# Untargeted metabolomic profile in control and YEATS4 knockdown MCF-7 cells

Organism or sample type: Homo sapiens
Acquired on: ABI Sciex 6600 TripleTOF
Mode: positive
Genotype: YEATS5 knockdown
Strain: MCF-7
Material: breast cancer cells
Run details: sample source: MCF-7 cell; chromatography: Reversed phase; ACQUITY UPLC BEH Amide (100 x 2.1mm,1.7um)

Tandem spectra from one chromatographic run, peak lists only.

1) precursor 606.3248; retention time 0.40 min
109.102 2
115.992 5
127.113 2
132.108 5
144.962 2
157.124 2
159.116 2
161.956 2
189.173 2
199.147 2
248.880 2
251.057 2
253.208 2
301.215 2
307.122 22
335.138 2
340.908 2
361.293 2
363.190 100
363.326 5
365.341 2
381.329 5
383.346 5
418.207 2
419.251 62
460.300 2
462.383 2
475.322 14
478.185 2
488.293 2
498.875 2
559.287 5
561.299 45
579.305 30
588.324 22
606.325 17

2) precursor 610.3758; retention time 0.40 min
136.065 100
147.073 3
151.152 3
221.096 6
267.006 4
281.057 7
355.083 46
401.000 5
415.052 6
489.073 4

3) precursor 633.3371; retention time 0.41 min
99.081 5
121.106 5
127.116 10
136.064 10
147.069 5
161.138 5
164.160 2
175.156 5
179.150 2
191.184 5
199.205 2
203.182 2
215.187 5
221.109 2
223.990 5
229.185 5
239.109 2
241.189 2
250.990 60
251.987 2
255.218 5
265.019 5
355.085 7
365.338 18
369.179 2
381.326 7
383.340 48
420.337 5
540.421 5
561.303 25
579.311 25
588.317 42
606.321 100
610.200 5
615.321 7
633.345 7

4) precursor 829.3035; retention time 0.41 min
43.053 10
48.898 10
127.118 10
131.169 10
156.844 10
166.868 10
190.067 10
202.073 10
205.774 10
246.966 10
264.740 10
302.911 10
303.126 10
365.327 10
381.329 10
383.340 20
403.419 10
471.973 10
541.035 10
548.336 10
561.296 10
573.266 10
579.298 10
586.287 10
588.310 20
606.335 30
610.773 10
646.234 10
671.412 10
710.181 10
724.008 10
730.268 10
784.276 69
802.293 55
811.295 40
829.295 100

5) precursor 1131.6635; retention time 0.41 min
128.977 3
170.036 3
201.118 3
207.779 3
234.765 3
294.340 3
336.259 3
371.930 3
383.346 3
403.481 3
407.900 3
410.862 3
480.166 3
483.173 3
530.447 3
571.927 3
576.561 3
588.337 6
601.062 3
604.478 3
606.335 31
607.325 3
615.317 6
633.334 38
776.455 3
784.319 3
802.313 3
811.303 3
814.324 3
826.343 3
829.283 3
1025.105 6
1033.663 6
1051.688 15
1113.656 9
1131.653 100

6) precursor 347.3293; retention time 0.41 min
59.968 33
67.915 33
71.087 33
76.925 33
83.049 33
85.081 33
89.054 100
97.031 33
116.144 33
127.856 33
133.086 33
143.819 33
160.102 33
163.048 33
214.014 33
237.226 29
237.765 29
238.066 29
239.043 29
241.096 29
243.062 33
247.826 33
251.316 33
267.174 33
272.817 29
277.795 29
277.905 29
279.174 29
280.926 33
281.313 29
282.006 29
282.861 29
284.136 29
285.158 29
296.982 33
332.680 33

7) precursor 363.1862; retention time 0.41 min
40.042 20
52.960 17
57.070 60
71.087 20
81.895 20
87.038 20
89.067 20
95.090 20
97.967 20
106.059 20
123.061 20
136.840 20
140.856 20
145.111 20
151.105 20
159.126 20
160.961 20
163.142 20
189.161 20
195.839 20
207.082 20
211.153 20
220.748 20
223.983 20
251.055 100
251.191 20
253.193 20
264.036 20
266.726 20
277.925 20
280.103 20
307.132 40
311.331 20
320.342 20
321.284 20
346.149 20

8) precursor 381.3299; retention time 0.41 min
81.070 75
89.062 50
95.086 50
107.087 50
119.088 50
121.104 50
123.125 25
127.118 25
129.055 25
131.092 50
131.853 25
133.103 50
135.124 25
138.119 25
142.942 50
145.116 50
147.126 25
149.103 25
157.108 50
159.121 100
161.138 25
171.121 50
173.135 50
174.994 25
175.160 50
185.135 25
187.154 25
189.177 25
190.162 25
202.187 25
211.145 25
213.174 50
226.132 25
239.129 25
251.035 25
381.326 50

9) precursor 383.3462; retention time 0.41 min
43.054 19
69.070 19
71.050 28
81.070 38
93.073 19
95.088 47
99.084 28
101.061 19
105.071 38
107.089 28
109.104 38
119.088 28
121.103 38
127.113 28
133.106 38
135.121 47
147.124 38
149.135 64
159.119 28
161.138 100
163.156 28
173.136 19
175.156 28
187.154 19
189.169 19
199.153 28
201.169 47
203.192 19
215.191 62
217.204 19
227.194 19
229.200 19
241.198 19
243.219 19
297.265 28
365.327 38

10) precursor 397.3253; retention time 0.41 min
57.990 25
79.903 25
81.073 25
83.059 25
95.086 25
96.983 25
113.099 25
131.079 25
133.113 25
138.094 25
145.106 50
164.084 25
173.135 50
175.150 50
177.113 25
181.174 25
201.169 50
211.206 25
211.901 25
237.129 25
243.179 25
253.195 100
263.988 25
270.991 25
273.245 25
273.698 50
274.838 25
283.224 25
289.060 50
291.804 25
297.233 25
329.880 50
331.792 25
365.325 50
379.306 50
383.348 50

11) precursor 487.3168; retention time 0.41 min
57.071 5
319.126 16
375.181 100
431.252 27

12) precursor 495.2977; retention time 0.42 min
69.074 20
73.064 8
95.088 8
97.063 12
121.106 8
123.120 8
133.105 8
136.044 4
145.104 8
146.169 4
147.119 4
149.137 4
152.038 4
157.108 8
159.119 8
161.131 4
169.118 4
193.195 4
194.007 4
197.187 4
217.094 4
226.081 4
227.183 4
249.192 4
253.206 45
255.989 8
271.216 8
283.245 8
319.123 12
351.174 100
375.184 47
397.345 8
413.345 8
415.356 8
431.255 8
495.303 30

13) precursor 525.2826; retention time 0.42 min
83.074 20
83.895 20
93.951 20
119.847 20
123.151 20
131.911 20
140.999 20
142.944 100
161.116 20
170.996 20
197.088 20
206.977 20
215.006 20
218.033 20
242.159 20
253.202 60
257.270 20
267.960 40
281.316 20
283.235 20
297.231 20
329.293 20
351.182 60
355.247 20
357.898 20
366.871 20
375.015 20
376.271 20
376.432 20
388.367 20
395.414 20
413.327 20
425.078 20
443.357 20
445.787 20
455.381 20

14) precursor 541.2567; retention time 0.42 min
107.051 50
142.940 100
148.066 50
158.928 50
171.986 50
173.882 50
256.101 50
285.019 50
289.213 50
293.259 50
308.177 50
326.131 50
336.042 50
382.259 100
383.337 50
384.034 43
384.406 43
385.691 43
386.469 43
391.431 43
392.786 50
415.310 43
415.995 43
418.187 43
420.219 43
420.778 43
424.459 43
453.030 50
465.222 50
476.137 50
494.233 50
496.154 50
497.701 50
514.161 50
523.045 50
525.268 50

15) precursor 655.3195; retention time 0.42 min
69.958 6
89.967 6
132.043 6
167.108 6
215.105 6
270.295 6
272.978 100
323.749 6
356.390 6
357.120 6
365.231 6
370.990 6
389.845 6
390.100 6
403.038 6
415.777 5
416.049 5
416.307 5
421.251 6
488.303 5
489.443 6
494.974 5
495.938 5
496.445 5
502.838 6
510.407 6
514.065 6
519.218 6
538.534 6
538.681 6
553.988 6
613.815 6
616.479 6
624.067 6
631.256 6
640.207 6

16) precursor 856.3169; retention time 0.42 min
61.027 7
101.075 7
127.852 7
162.196 7
187.118 7
216.252 7
217.956 7
237.107 7
261.862 7
272.971 15
291.212 7
312.155 7
323.148 7
377.092 7
433.365 7
441.350 7
447.105 7
473.975 45
484.101 7
488.374 7
488.806 7
497.331 7
512.212 7
514.103 7
527.913 7
528.546 7
546.968 7
616.901 7
629.584 7
631.938 7
654.326 7
655.157 7
802.277 22
811.299 45
829.295 100
838.296 22

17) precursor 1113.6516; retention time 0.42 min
72.035 16
83.927 16
98.888 16
125.010 16
157.151 16
175.811 16
179.189 16
185.838 16
232.255 16
241.855 16
261.782 16
270.011 16
274.736 16
279.309 16
340.332 16
357.393 16
369.441 32
396.687 16
493.175 16
508.022 16
513.651 16
528.914 16
537.543 16
606.332 32
633.334 32
642.489 16
655.193 16
721.541 16
794.764 16
800.316 16
811.219 16
817.142 16
829.307 47
856.348 32
877.505 16
1113.651 100

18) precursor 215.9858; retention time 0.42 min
70.016 8
78.026 16
86.091 8
89.055 8
90.027 24
104.986 8
105.094 8
106.018 16
114.958 8
133.997 100
141.973 16
143.920 7
146.035 7
146.977 7
151.074 7
151.816 7
152.017 16
153.001 7
153.971 16
156.091 7
157.035 7
158.166 7
160.036 7
161.210 7
163.068 7
164.006 7
164.928 7
168.005 7
169.003 7
169.964 8
170.085 7
171.013 7
171.168 7
171.976 7
197.929 8
206.948 8

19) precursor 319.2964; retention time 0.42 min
43.057 20
45.035 100
57.071 60
58.078 20
71.087 20
85.103 60
89.059 80
89.975 20
100.037 20
120.044 20
134.008 20
149.091 20
157.048 40
157.941 20
195.026 17
202.043 17
202.991 17
203.146 17
207.034 17
207.937 17
209.037 17
215.111 17
216.852 17
217.125 17
220.228 17
221.772 17
222.036 17
222.966 17
225.055 17
230.967 17
241.274 17
242.150 17
263.039 20
295.339 20
301.308 20
302.009 20

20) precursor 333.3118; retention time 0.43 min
45.032 50
63.078 50
69.028 50
89.065 50
97.095 50
163.155 50
164.969 50
203.916 50
211.000 43
214.837 43
217.146 43
218.987 43
219.216 43
220.764 43
224.013 43
224.202 43
226.250 43
228.214 43
234.064 50
234.987 43
235.216 100
236.079 43
237.818 43
239.738 43
245.079 43
246.043 43
246.928 43
248.791 43
250.846 50
251.008 43
253.007 43
254.278 43
256.835 43
259.187 43
300.677 50
315.930 50

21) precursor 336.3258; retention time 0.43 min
41.040 11
45.035 43
55.056 11
57.076 28
67.056 11
68.060 6
69.074 17
71.086 28
81.072 36
83.085 23
85.104 17
86.068 6
89.062 100
91.057 6
93.069 17
95.085 23
97.105 11
100.077 11
105.074 11
109.105 23
111.084 6
114.093 6
119.087 6
120.979 6
121.104 17
123.120 6
124.123 6
127.110 6
133.108 17
136.067 11
137.136 11
141.103 6
147.119 6
151.098 17
153.128 6
319.322 11

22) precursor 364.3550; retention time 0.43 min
41.954 16
45.036 37
46.066 19
55.021 19
57.069 37
69.074 37
69.937 19
71.086 37
85.105 37
87.936 19
89.065 100
95.086 19
105.068 19
121.100 19
133.090 37
135.084 19
149.026 19
150.177 19
152.105 19
153.973 19
180.088 19
181.094 37
195.118 19
217.873 16
220.149 16
221.101 16
225.000 19
226.121 19
242.303 16
247.027 16
248.244 16
249.266 16
251.131 16
251.886 16
259.070 19
302.114 19

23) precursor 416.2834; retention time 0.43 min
45.037 10
57.074 16
61.067 5
69.071 5
71.087 30
85.107 16
89.063 88
90.033 5
93.069 5
99.122 5
107.076 10
107.887 5
111.042 5
113.133 16
129.053 10
133.092 49
142.927 5
146.003 5
147.040 5
151.100 100
158.004 5
166.036 5
169.196 5
199.120 5
230.176 5
236.083 5
243.142 5
255.209 5
257.268 10
279.971 10
289.289 5
290.955 5
314.944 5
319.297 26
320.397 5
335.146 5

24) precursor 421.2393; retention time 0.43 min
89.063 4
93.047 4
133.090 4
151.104 8
164.066 4
188.889 4
220.942 4
221.255 4
237.190 4
255.928 4
260.833 3
261.212 3
262.171 3
263.721 3
266.765 3
294.118 3
301.228 3
301.725 3
302.219 3
303.182 3
305.025 3
306.010 3
309.086 3
311.120 3
311.673 3
312.075 3
315.216 3
315.364 3
318.303 4
319.302 4
330.715 4
341.282 100
368.785 4
376.097 4
387.006 4
416.407 4

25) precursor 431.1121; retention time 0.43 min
153.003 3
185.065 6
215.982 3
257.110 7
261.030 100
319.118 3
337.068 33
341.282 3
347.120 3
349.128 4
375.190 3
431.109 89

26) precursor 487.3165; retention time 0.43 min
57.072 5
105.065 3
151.055 3
155.030 3
156.039 3
162.060 3
185.068 3
202.153 3
241.134 3
257.110 5
261.028 28
263.062 5
311.053 3
319.121 29
326.390 2
328.233 2
328.946 2
330.207 2
332.688 2
333.135 3
337.066 8
363.125 5
373.164 2
374.020 2
375.187 100
375.737 2
390.339 3
419.954 3
431.121 28
431.243 32
431.731 3
446.975 3
448.467 3
455.885 3
470.710 3
474.970 3

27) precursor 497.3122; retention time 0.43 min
57.069 6
69.074 6
73.061 3
81.068 3
95.078 3
97.064 8
101.120 3
109.108 3
115.080 6
119.087 6
121.100 3
123.123 3
129.060 3
133.090 3
136.065 3
147.124 3
149.129 3
160.203 3
161.143 11
201.108 3
220.226 3
239.129 3
247.102 3
253.206 3
255.223 11
259.955 3
263.050 3
273.224 3
285.273 6
319.126 6
352.178 6
353.189 100
375.190 15
431.246 11
487.247 6
497.319 34

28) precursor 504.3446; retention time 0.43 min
57.070 4
89.062 5
133.092 4
151.105 5
213.227 4
239.157 5
251.059 4
252.058 4
319.123 7
353.194 7
375.190 100
378.209 7
407.363 9
431.252 80
487.316 71

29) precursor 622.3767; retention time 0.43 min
71.928 4
109.023 4
136.065 100
141.181 8
246.012 4
256.959 4
261.178 4
264.173 4
271.718 4
279.144 4
308.123 4
319.108 4
336.282 4
341.316 8
367.930 4
375.195 21
385.183 8
407.372 4
419.980 4
421.698 4
424.308 4
425.760 4
428.033 4
431.258 21
435.043 4
443.692 4
445.535 4
446.113 4
448.423 4
487.328 16
512.301 4
515.123 4
558.091 4
569.087 4
581.861 4
604.409 4

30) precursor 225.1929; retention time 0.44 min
43.030 50
45.033 43
45.977 43
48.944 43
52.027 43
68.022 50
70.059 50
71.044 50
83.062 50
104.025 100
107.073 50
110.056 50
140.085 50
145.091 50
148.027 50
149.948 43
150.931 43
151.043 43
151.901 50
152.003 43
153.828 43
156.153 50
159.839 43
159.955 43
161.039 43
162.082 43
162.833 43
164.022 50
166.932 43
167.101 50
168.087 43
169.105 43
169.208 43
173.024 43
173.937 43
197.008 50
